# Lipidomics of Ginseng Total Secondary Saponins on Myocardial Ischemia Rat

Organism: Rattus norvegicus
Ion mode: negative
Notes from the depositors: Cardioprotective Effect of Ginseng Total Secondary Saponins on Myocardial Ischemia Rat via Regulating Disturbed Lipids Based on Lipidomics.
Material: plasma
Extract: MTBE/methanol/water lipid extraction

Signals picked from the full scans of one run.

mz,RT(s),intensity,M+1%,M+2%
723.503,196,3.3e4,42,10
836.588,202,4.8e4,41,13
429.196,225,1.6e4,-,-
456.237,288,8.0e4,16,-
524.225,288,2.0e4,-,-
456.232,288,1.6e4,-,-
456.237,297,7.2e5,18,1
867.475,297,2.2e5,42,9
524.225,297,8.3e4,22,-
935.464,297,3.2e4,-,-
586.195,297,2.4e4,23,-
857.447,297,2.1e4,-,-
713.474,297,2.0e4,-,-
473.227,297,1.9e4,-,-
740.493,297,1.5e4,42,-
453.286,319,1.8e5,29,-
815.569,320,3.4e4,-,-
453.286,340,3.2e4,28,-
512.300,416,4.3e4,23,-
586.316,423,3.8e4,30,-
562.316,428,3.2e4,33,-
538.316,436,1.4e5,28,5
619.290,436,3.9e4,37,-
606.303,436,1.5e4,31,-
632.318,445,8.3e4,31,4
581.321,445,2.7e4,33,-
564.331,446,8.9e5,25,3
1083.666,446,2.4e4,56,-
1107.666,447,2.9e4,57,20
588.330,448,1.2e6,29,4
656.318,449,6.9e4,-,-
526.316,449,5.6e4,25,6
605.321,449,2.9e4,-,-
594.302,449,1.5e4,27,-
740.493,451,3.0e4,39,-
612.331,453,1.2e6,33,5
680.319,453,6.4e4,32,-
629.321,453,2.3e4,33,-
632.318,456,1.1e5,31,7
581.321,456,2.7e4,24,-
565.324,456,2.7e4,29,-
1155.667,456,1.9e4,66,31
1083.665,457,2.5e5,65,20
1151.653,457,2.8e4,42,-
554.302,457,2.3e4,23,30
610.336,457,2.0e4,30,-
836.588,457,2.0e4,-,-
694.289,457,1.9e4,31,-
504.310,457,1.6e4,-,-
564.331,458,3.5e6,26,3
1107.665,458,3.3e5,63,22
723.503,458,3.1e4,-,-
588.330,458,2.9e6,28,4
1131.665,458,1.9e5,62,28
1107.623,459,2.4e4,54,30
656.318,460,8.6e4,30,6
718.289,460,2.1e4,29,-
578.302,460,1.7e4,30,33
483.273,461,1.4e5,24,-
605.321,461,3.1e4,32,-
496.269,462,4.5e4,25,-
1002.607,462,3.1e4,46,18
1026.608,462,3.0e4,74,-
713.474,462,2.9e4,36,32
1019.612,462,2.1e4,48,-
476.279,462,1.6e4,30,-
500.279,463,5.4e4,27,-
552.331,465,1.6e5,25,-
1059.665,466,5.6e4,50,14
540.330,468,2.1e6,-,-
1047.664,468,2.3e4,62,-
1035.664,469,2.7e5,55,19
608.318,469,1.3e5,29,-
557.321,469,4.3e4,-,-
530.302,469,3.2e4,23,30
1103.653,469,2.8e4,58,-
522.284,469,2.2e4,31,-
670.289,469,2.0e4,30,-
820.517,470,6.5e4,43,10
590.346,470,1.6e4,-,-
614.346,472,6.8e4,32,-
614.330,472,1.7e4,27,-
483.273,473,1.2e6,20,2
809.465,473,6.4e4,43,-
1002.606,473,1.6e4,56,-
967.553,474,4.0e5,49,13
551.260,474,1.3e5,26,3
613.230,474,1.6e4,-,-
740.492,475,6.6e4,36,7
989.535,475,4.4e4,52,16
936.559,475,3.5e4,50,-
452.279,475,1.8e4,-,-
853.577,476,4.5e4,38,-
978.606,477,1.9e5,47,16
1046.594,477,2.0e4,54,-
550.351,477,1.9e4,-,-
826.559,477,1.7e4,54,29
608.318,478,1.8e5,28,-
522.284,478,4.7e4,33,-
670.288,478,2.7e4,31,-
530.302,478,2.6e4,-,-
1017.617,478,2.5e4,-,-
558.324,478,1.8e4,-,-
540.317,479,4.4e4,-,-
540.346,479,3.0e4,23,-
1035.662,481,1.7e6,53,18
586.336,481,8.1e4,20,-
517.832,481,4.8e4,51,-
480.310,481,2.4e4,-,-
540.330,482,4.7e6,24,3
1035.628,483,7.8e4,58,16
1103.652,483,7.3e4,44,17
1052.653,484,2.4e4,51,-
557.321,485,6.8e4,-,-
947.611,486,1.9e5,50,12
1061.679,486,5.6e4,53,21
452.279,487,1.9e5,23,-
567.350,487,8.3e4,-,-
905.564,487,2.5e4,-,-
1015.598,487,1.8e4,-,-
520.266,487,1.7e4,-,-
666.059,488,5.7e4,35,-
590.346,488,4.9e4,31,-
962.575,489,6.7e4,43,12
1072.609,489,2.1e4,53,-
614.346,489,2.0e4,40,-
1004.622,490,3.1e5,54,16
689.352,490,1.6e4,-,-
1019.585,491,7.3e5,50,15
1041.567,491,4.5e4,55,19
509.792,491,1.9e4,-,-
540.312,491,1.5e4,-,-
509.288,492,3.0e6,25,2
577.276,492,1.1e5,28,4
639.247,492,2.0e4,-,-
740.493,493,6.3e4,34,9
853.577,493,3.5e4,42,12
1046.633,493,3.3e4,50,-
988.591,493,2.6e4,59,-
478.294,494,3.1e4,28,-
582.341,495,1.8e5,29,-
1030.638,496,1.2e5,50,17
1061.680,496,3.0e4,41,-
826.559,497,1.8e4,-,-
566.346,498,2.4e6,29,4
634.334,499,1.4e5,31,5
1087.697,499,1.3e5,61,19
583.337,499,5.2e4,27,-
713.474,500,3.0e4,-,-
696.305,500,1.7e4,-,-
556.318,501,1.8e4,-,-
1047.702,502,1.9e4,47,-
860.549,502,1.7e4,62,-
526.352,503,9.2e4,30,4
594.339,503,1.6e4,25,-
999.643,504,4.7e4,52,17
546.282,504,2.4e4,23,-
959.649,504,1.7e4,46,-
524.336,505,4.3e4,27,5
957.596,505,4.2e4,48,12
818.501,505,1.9e4,53,-
478.294,506,2.2e5,24,2
616.362,506,5.8e4,35,4
622.334,513,4.0e4,26,-
571.337,513,1.7e4,21,-
554.347,514,3.0e5,30,4
592.362,515,1.2e5,29,4
608.357,516,4.5e4,37,7
554.338,516,2.3e4,-,-
599.321,518,4.7e4,29,-
552.368,519,1.6e5,31,4
620.355,519,1.5e4,28,-
596.358,524,9.7e4,28,5
580.363,528,2.2e4,29,-
908.604,531,4.7e4,51,14
740.493,531,3.6e4,38,9
713.474,531,2.7e4,47,-
1091.728,532,2.0e5,63,21
558.334,532,2.6e4,30,36
1159.716,532,1.8e4,58,-
704.337,532,1.6e4,34,-
508.341,532,1.5e4,-,-
568.373,533,2.5e4,20,-
480.310,539,2.1e4,27,-
558.334,542,3.4e4,26,36
569.352,542,2.9e4,-,-
698.320,542,2.7e4,30,-
636.349,543,2.0e5,26,-
568.339,543,9.2e4,24,5
585.352,543,7.3e4,31,-
723.503,544,3.5e4,-,-
1108.717,544,1.9e4,48,-
568.362,545,7.1e6,29,3
614.368,545,4.9e4,28,-
508.341,545,2.7e4,31,-
569.383,545,1.6e4,-,-
1091.726,546,1.2e6,56,20
1159.716,546,5.9e4,63,18
545.864,547,2.6e4,53,-
1003.675,548,2.3e4,-,-
